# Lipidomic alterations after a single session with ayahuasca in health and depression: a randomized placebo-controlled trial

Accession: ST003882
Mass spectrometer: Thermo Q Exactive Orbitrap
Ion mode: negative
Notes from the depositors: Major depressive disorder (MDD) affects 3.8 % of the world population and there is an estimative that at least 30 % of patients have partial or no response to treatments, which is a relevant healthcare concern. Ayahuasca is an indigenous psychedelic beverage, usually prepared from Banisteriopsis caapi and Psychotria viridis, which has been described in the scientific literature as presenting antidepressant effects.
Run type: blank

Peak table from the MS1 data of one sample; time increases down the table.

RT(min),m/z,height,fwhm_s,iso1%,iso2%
1.12,165.0407,1.1e5,12,-,-
1.12,319.1905,1.0e5,4,-,-
1.12,125.9001,9.6e4,20,-,-
1.12,167.0712,7.0e4,7,-,-
1.12,470.2781,6.6e4,9,-,-
1.12,137.0608,6.5e4,18,-,-
1.12,150.9887,6.3e4,43,-,-
1.13,491.2285,2.8e5,5,31,-
1.13,175.9540,6.4e4,16,-,-
1.14,149.0607,8.4e4,14,-,-
1.14,313.2383,8.2e4,5,-,-
1.15,654.8080,1.0e5,27,-,-
1.15,172.1061,6.9e4,31,-,-
1.15,290.8834,6.8e4,26,-,-
1.15,130.0873,6.5e4,12,-,-
1.17,316.9243,1.5e5,59,-,-
1.17,487.3135,9.8e4,4,-,-
1.17,357.1918,7.9e4,47,-,-
1.17,431.2285,6.6e4,34,-,-
1.18,314.8733,1.2e5,35,-,-
1.18,490.2885,1.0e5,4,-,-
1.19,345.2028,3.6e5,5,-,-
1.19,474.8537,2.2e5,145,-,-
1.19,381.0325,6.2e4,7,-,-
1.19,463.2692,6.1e4,4,-,-
1.20,835.3918,3.7e5,5,42,-
1.20,219.1057,3.4e5,5,-,-
1.20,140.9735,1.8e5,9,-,-
1.20,122.0248,7.8e4,27,-,-
1.20,345.1553,6.6e4,18,-,-
1.22,410.1619,1.1e5,7,-,-
1.22,838.3640,9.3e4,6,-,-
1.22,211.0977,6.6e4,10,-,-
1.22,691.4390,6.5e4,4,-,-
1.23,175.0975,8.7e4,128,-,-
1.23,350.8502,7.3e4,9,-,-
1.23,137.9908,6.1e4,6,-,-
1.24,477.2493,1.3e5,5,-,-
1.24,474.9080,7.8e4,73,-,-
1.24,142.9098,6.6e4,45,-,-
1.25,659.3218,6.5e4,4,-,-
1.25,169.1234,6.3e4,39,-,-
1.27,442.8668,7.0e4,17,-,-
1.28,695.2987,1.8e5,6,59,-
1.30,172.9504,9.3e4,27,-,-
1.32,215.1652,6.6e4,27,-,-
1.33,631.3921,1.3e5,4,-,-
1.33,494.9076,7.8e4,16,-,-
1.33,519.2600,7.3e4,4,-,-
1.33,225.1496,6.4e4,44,-,-
1.34,371.1701,6.7e4,97,-,-
1.35,352.9380,1.4e5,18,-,-
1.35,223.0284,1.1e5,4,-,-
1.36,403.0001,1.2e5,10,-,-
1.36,216.9187,6.6e4,10,-,-
1.36,470.2797,6.5e4,3,-,-
1.36,168.9994,6.3e4,24,-,-
1.38,761.3548,3.5e5,5,45,-
1.38,764.3284,1.6e5,4,40,-
1.38,140.9711,1.5e5,7,-,-
1.38,408.8791,1.2e5,14,-,-
1.38,125.9001,9.9e4,22,-,-
1.38,490.8280,8.1e4,11,-,-
1.39,320.9969,3.0e5,14,-,-
1.39,238.9940,2.2e5,13,-,-
1.39,270.9351,2.1e5,20,-,-
1.39,412.9049,1.9e5,21,-,-
1.39,430.8607,1.4e5,16,-,-
1.40,158.9889,3.1e5,24,-,-
1.40,142.9751,1.3e5,20,-,-
1.40,737.3099,7.3e4,4,-,-
1.40,352.8837,7.1e4,15,-,-
1.41,146.9599,1.4e5,19,-,-
1.41,434.8862,8.6e4,19,-,-
1.41,374.9198,7.5e4,31,-,-
1.41,625.1636,7.3e4,4,-,-
1.43,157.9941,2.2e5,18,-,-
1.43,144.0277,1.8e5,10,-,-
1.43,162.9398,1.2e5,16,-,-
1.43,134.8652,7.7e4,26,-,-
1.43,168.0302,7.6e4,189,-,-
1.44,533.2759,2.9e5,5,40,-
1.44,330.9016,1.8e5,22,-,-
1.44,298.1564,6.7e4,16,-,-
1.44,434.9409,6.7e4,13,-,-
1.45,394.9020,6.2e4,13,-,-
1.45,410.1625,6.1e4,5,-,-
1.46,327.0004,6.7e4,79,-,-
1.48,140.9724,1.8e5,21,-,-
1.48,397.2055,1.4e5,5,-,-
1.48,213.1133,6.6e4,16,-,-
1.49,141.0115,3.5e5,33,-,-
1.49,144.0276,1.7e5,5,-,-
1.50,172.9503,9.2e4,16,-,-
1.51,549.2946,1.3e5,4,-,-
1.51,285.2071,8.3e4,17,-,-
1.51,123.0564,7.0e4,31,-,-
1.51,376.9439,6.5e4,13,-,-
1.55,499.1710,1.5e5,4,-,-
1.55,467.3122,1.5e5,13,-,-
1.55,431.1834,1.3e5,4,-,-
1.55,274.8794,7.3e4,22,-,-
1.56,293.1247,1.7e5,4,-,-
1.56,172.9654,9.5e4,20,-,-
1.56,122.0248,6.4e4,37,-,-
1.58,233.1034,3.7e5,5,-,-
1.58,253.1444,7.5e4,57,-,-
1.58,131.0350,6.7e4,32,-,-
1.59,117.0194,7.3e4,25,-,-
1.60,125.9001,9.2e4,16,-,-
1.61,175.9542,6.4e4,62,-,-
1.61,213.1134,6.1e4,19,-,-
1.62,575.2859,8.5e4,5,-,-
1.62,231.0873,6.9e4,15,-,-
1.64,144.0277,1.5e5,21,-,-
1.65,301.1657,6.2e4,40,-,-
1.66,141.0626,1.4e5,15,-,-
1.66,341.1967,6.0e4,6,-,-
1.69,141.0111,3.1e5,15,-,-
1.69,169.9360,6.3e4,13,-,-
1.71,146.9602,1.3e5,25,-,-
1.71,251.1482,9.3e4,35,-,-
1.71,197.1183,6.5e4,33,-,-
1.72,125.0431,2.6e5,5,-,-
1.72,130.9922,2.4e5,7,-,-
1.72,357.9746,6.6e4,46,-,-
1.75,219.0072,7.0e4,102,-,-
1.77,275.9711,8.2e4,16,-,-
1.77,214.9685,7.7e4,137,-,-
1.77,137.0608,6.5e4,35,-,-
1.77,113.0245,6.2e4,25,-,-
1.79,442.8665,7.7e4,27,-,-
1.79,227.0924,6.2e4,64,-,-
1.80,172.9648,8.9e4,28,-,-
1.80,431.2286,6.2e4,12,-,-
1.80,165.0192,6.1e4,10,-,-
1.82,373.8974,1.7e5,18,-,-
1.82,561.3072,9.6e4,9,-,-
1.82,172.9502,9.3e4,30,-,-
1.82,139.0071,6.8e4,13,-,-
1.84,211.9312,7.0e4,13,-,-
1.84,301.1292,6.2e4,33,-,-
1.84,470.2788,6.1e4,6,-,-
1.85,310.9565,7.5e4,30,-,-
1.85,448.8462,6.9e4,21,-,-
1.86,375.1660,6.3e4,64,-,-
1.86,415.2336,6.0e4,19,-,-
1.87,295.1190,1.5e5,4,-,-
1.87,374.9486,7.2e4,55,-,-
1.87,176.9835,7.2e4,9,-,-
1.87,155.0082,6.2e4,15,-,-
1.87,202.0263,6.2e4,25,-,-
1.89,147.9629,1.6e5,99,-,-
1.90,197.9631,2.7e5,7,-,-
1.90,143.9913,2.6e5,13,-,-
1.90,496.8902,1.8e5,8,-,-
1.90,469.0288,1.6e5,6,-,-
1.90,244.0437,7.4e4,6,-,-
1.91,358.9457,3.3e5,6,-,-
1.91,418.9670,2.2e5,6,-,-
1.91,209.0043,1.8e5,9,-,-
1.91,291.0075,1.7e5,7,-,-
1.91,478.9339,1.6e5,9,-,-
1.91,230.0281,1.5e5,7,-,-
1.91,373.0104,1.2e5,5,-,-
1.91,440.9491,1.2e5,7,-,-
1.91,463.0125,1.0e5,7,-,-
1.91,500.9162,9.4e4,10,-,-
1.91,225.1131,7.7e4,70,-,-
1.91,382.9149,6.1e4,4,-,-
1.92,418.9129,2.6e5,8,17,-
1.92,556.8566,1.5e5,9,-,-
1.93,141.0610,2.2e5,12,-,-
1.93,140.9714,2.0e5,7,-,-
1.93,144.0277,1.9e5,7,-,-
1.93,146.9720,1.6e5,276,-,-
1.93,140.9128,1.2e5,10,-,-
1.93,381.2103,1.0e5,4,-,-
1.93,146.9182,6.6e4,26,-,-
1.95,153.0386,6.1e4,10,-,-
1.96,416.8840,6.5e4,33,-,-
1.97,125.9000,1.0e5,9,-,-
1.97,231.1753,6.8e4,7,-,-
1.98,452.2942,8.0e4,51,-,-
1.98,239.0957,6.6e4,16,-,-
2.00,357.1917,6.0e4,13,-,-
2.01,172.9498,9.1e4,10,-,-
2.01,408.8791,6.1e4,25,-,-
2.02,436.8582,9.5e4,90,-,-
2.03,140.9732,1.3e5,3,-,-
2.03,247.1702,9.0e4,7,-,-
2.03,410.1619,6.3e4,33,-,-
2.05,141.0266,7.8e4,13,-,-
2.05,169.9359,6.6e4,13,-,-
2.06,146.9185,6.7e4,40,-,-
2.07,801.4756,2.7e5,4,41,-
2.07,213.1133,6.4e4,65,-,-
2.12,172.9654,9.5e4,31,-,-
2.16,431.2285,7.5e4,32,-,-
2.17,141.0123,2.0e5,15,-,-
2.17,172.9501,9.6e4,22,-,-
2.17,172.1061,6.8e4,42,-,-
2.18,230.9165,7.1e4,11,-,-
2.21,255.1239,7.1e4,80,-,-
2.23,467.3123,1.4e5,14,-,-
2.23,125.9002,8.4e4,19,-,-
2.24,141.0263,8.3e4,29,-,-
2.24,218.9990,6.5e4,13,-,-
2.24,229.1080,6.1e4,49,-,-
2.26,357.9744,6.7e4,21,-,-
2.27,141.0620,1.4e5,8,-,-
2.28,376.9438,8.4e4,28,-,-
2.28,573.8048,7.5e4,57,-,-
2.28,319.0337,6.6e4,59,-,-
2.31,139.0231,7.7e4,79,-,-
2.31,131.0614,7.7e4,113,-,-
2.31,408.8792,6.7e4,18,-,-
2.32,165.0192,6.8e4,44,-,-
2.33,131.0350,7.5e4,60,-,-
2.33,301.1655,6.6e4,11,-,-
2.36,172.9656,9.9e4,50,-,-
2.37,136.9360,7.7e4,85,-,-
2.38,470.8846,6.6e4,12,-,-
2.39,153.0921,6.7e4,10,-,-
2.41,117.0194,7.1e4,76,-,-
2.42,140.9720,1.5e5,6,-,-
2.42,122.0248,6.9e4,66,-,-
2.43,141.0113,2.6e5,11,-,-
2.43,332.8838,1.3e5,156,-,-
2.43,357.9746,6.7e4,9,-,-
2.46,310.9564,6.1e4,73,-,-
2.47,293.9454,1.1e5,79,-,-
2.48,376.8911,1.3e5,57,-,-
2.48,313.2384,6.5e4,33,-,-
2.49,146.9603,1.5e5,49,-,-
2.49,267.2331,7.1e4,16,-,-
2.49,243.1601,7.0e4,115,-,-
2.50,172.9504,8.7e4,24,-,-
2.52,470.8280,8.7e4,22,-,-
2.52,519.2796,7.8e4,17,-,-
2.52,175.9542,6.2e4,36,-,-
2.54,543.2843,8.6e4,45,-,-
2.54,387.2024,6.7e4,42,-,-
2.54,397.9308,6.4e4,44,-,-
2.54,294.1790,6.1e4,16,-,-
2.55,371.8681,2.4e5,82,-,-
2.57,279.9179,1.1e5,18,-,-
2.57,350.8500,7.1e4,88,-,-
2.57,202.0262,6.7e4,16,-,-
2.57,245.1029,6.3e4,30,-,-
2.58,125.8999,9.0e4,29,-,-
2.58,367.8856,7.4e4,10,-,-
2.59,334.9383,7.6e4,50,-,-
2.60,154.9950,6.3e4,12,-,-
2.62,167.0713,6.4e4,91,-,-
2.63,146.9606,1.2e5,32,-,-
2.63,172.9504,9.6e4,47,-,-
2.64,452.2942,7.0e4,10,-,-
2.65,294.9426,7.9e4,76,-,-
2.65,290.8835,7.4e4,64,-,-
2.67,147.0133,6.6e4,48,-,-
2.68,117.0557,8.4e4,133,-,-
2.68,229.1080,7.4e4,44,-,-
2.70,141.0111,2.7e5,25,-,-
2.70,223.0286,6.1e4,54,-,-
2.72,257.1030,7.0e4,42,-,-
2.74,183.0047,7.8e4,119,-,-
2.74,475.8534,6.7e4,24,-,-
2.75,205.1597,3.2e5,6,-,-
2.75,141.0226,2.7e5,30,-,-
2.75,372.8650,1.7e5,77,-,-
2.77,141.0615,1.4e5,44,-,-
2.77,431.3010,8.4e4,5,-,-
2.77,327.2541,6.8e4,14,-,-
2.80,146.9604,1.2e5,14,-,-
2.80,494.8280,1.1e5,65,-,-
2.81,430.8355,2.0e5,72,-,-
2.81,572.8054,1.4e5,71,-,-
2.81,255.1238,6.6e4,35,-,-
2.81,146.9738,6.5e4,16,-,-
2.83,392.8508,8.5e4,54,-,-
2.83,195.0855,6.2e4,11,-,-
2.86,628.7459,6.6e4,62,-,-
2.89,129.0194,9.1e4,67,-,-
2.90,142.9097,7.8e4,90,-,-
2.91,227.0925,6.6e4,30,-,-
2.94,146.9601,1.3e5,18,-,-
2.95,140.9721,1.4e5,21,-,-
2.95,452.2940,7.4e4,38,-,-
2.95,146.9183,6.9e4,28,-,-
2.99,141.0112,2.5e5,30,-,-
2.99,508.8125,1.5e5,45,50,41
2.99,300.9120,8.8e4,92,-,-
2.99,274.8793,8.2e4,69,-,-
2.99,298.1562,6.5e4,5,-,-
2.99,154.9951,6.3e4,13,-,-
2.99,267.2329,6.1e4,27,-,-
3.00,146.9604,1.3e5,15,-,-
3.00,259.1187,7.1e4,43,-,-
3.00,212.9283,6.3e4,45,-,-
3.01,352.8569,1.0e5,53,-,-
3.01,141.0264,6.2e4,14,-,-
3.02,165.0192,8.5e4,36,-,-
3.02,412.8243,6.6e4,33,-,-
3.04,294.8882,3.0e5,88,-,-
3.04,387.2024,7.5e4,34,-,-
3.04,343.1760,6.1e4,17,-,-
3.05,393.9042,2.0e5,155,-,-
3.07,468.3078,1.1e5,29,-,-
3.07,237.9503,1.1e5,147,-,-
3.09,279.9179,9.8e4,10,-,-
3.10,149.0093,7.5e4,40,-,-
3.11,111.0200,8.1e4,133,-,-
3.11,367.8855,8.0e4,27,-,-
3.11,452.8725,7.9e4,52,-,-
3.11,251.1484,7.1e4,5,-,-
3.12,376.9437,7.2e4,53,-,-
3.14,347.1713,2.3e5,6,-,-
3.15,337.1426,2.6e5,5,-,-
3.15,141.0626,1.1e5,16,-,-
3.15,348.2754,9.0e4,21,-,-
3.15,223.1339,6.3e4,7,-,-
3.16,217.0134,1.9e5,10,-,-
3.16,140.9733,1.0e5,16,-,-
3.16,415.2336,7.2e4,27,-,-
3.16,147.9702,7.2e4,33,-,-
3.16,394.9027,6.6e4,9,-,-
3.17,286.9507,7.4e4,49,-,-
3.17,231.9433,6.4e4,14,-,-
3.18,424.8560,1.2e5,27,-,-
3.18,172.1060,8.1e4,23,-,-
3.18,1029.6103,7.7e4,5,-,-
3.18,493.3384,6.8e4,26,-,-
3.20,450.8807,7.4e4,14,-,-
3.21,255.1237,7.0e4,10,-,-
3.23,146.9598,1.5e5,18,-,-
3.25,354.9257,8.2e4,13,-,-
3.25,172.9501,8.1e4,7,-,-
3.25,142.9097,7.2e4,12,-,-
3.25,193.0870,6.7e4,5,-,-
3.26,448.8461,1.2e5,73,-,-
3.26,197.1182,7.4e4,5,-,-
3.26,220.0106,6.9e4,35,-,-
3.26,294.1792,6.6e4,7,-,-
3.26,169.1233,6.1e4,17,-,-
3.27,331.1762,6.1e4,17,-,-
3.28,146.9190,6.2e4,7,-,-
3.30,174.9924,3.0e5,39,-,-
3.30,614.9842,1.8e5,22,-,-
3.30,141.0243,8.8e4,18,-,-
3.30,472.9168,8.3e4,13,-,-
3.33,216.9186,1.9e5,13,-,-
3.33,272.9228,9.7e4,25,-,-
3.33,358.9505,9.5e4,21,-,-
3.33,188.9718,8.1e4,32,-,-
3.33,285.2072,7.3e4,23,-,-
3.34,141.0113,2.5e5,16,-,-
3.34,295.9201,2.1e5,122,-,-
3.34,216.9883,1.7e5,17,-,-
3.34,274.9621,8.6e4,56,-,-
3.34,253.1442,6.7e4,12,-,-
3.36,532.9812,2.1e5,30,-,-
3.36,538.9983,2.0e5,32,-,-
3.36,224.9927,1.9e5,38,-,-
3.36,357.1918,7.2e4,70,-,-
3.36,229.1078,6.8e4,40,-,-
3.37,330.8926,2.5e5,66,-,-
3.37,408.8695,2.0e5,34,-,-
3.37,442.9794,1.4e5,29,-,-
3.37,194.9280,1.3e5,35,-,-
3.37,396.9821,1.3e5,31,-,-
3.37,201.1009,6.5e4,18,-,-
3.38,360.9765,3.1e5,31,-,-
3.38,476.9843,2.7e5,21,30,-
3.38,203.9907,2.0e5,23,-,-
3.38,314.9804,2.0e5,62,-,-
3.38,219.9775,1.9e5,48,-,-
3.38,217.0864,1.8e5,5,-,-
3.38,457.9982,1.4e5,20,-,-
3.38,414.8728,1.0e5,48,-,-
3.38,523.0207,9.3e4,29,-,-
3.38,492.9617,8.9e4,24,-,-
3.38,371.1701,7.2e4,6,-,-
3.38,299.1498,7.1e4,13,-,-
3.39,441.0177,3.4e5,23,35,23
3.39,314.9156,3.1e5,21,-,-
3.39,469.8852,2.7e5,113,-,-
3.39,204.0263,2.3e5,18,-,-
3.39,365.0314,2.2e5,28,-,-
3.39,264.9461,2.1e5,79,-,-
3.39,157.0355,1.7e5,22,-,-
3.39,217.0172,1.7e5,19,-,-
3.39,330.9469,1.6e5,45,-,-
3.39,428.9149,1.5e5,24,-,-
3.39,434.9318,1.5e5,40,-,-
3.39,345.0344,1.1e5,11,-,-
3.39,116.0798,1.0e5,43,-,-
3.39,159.0148,9.1e4,22,-,-
3.39,418.9545,8.7e4,17,-,-
3.39,519.2788,8.6e4,10,-,-
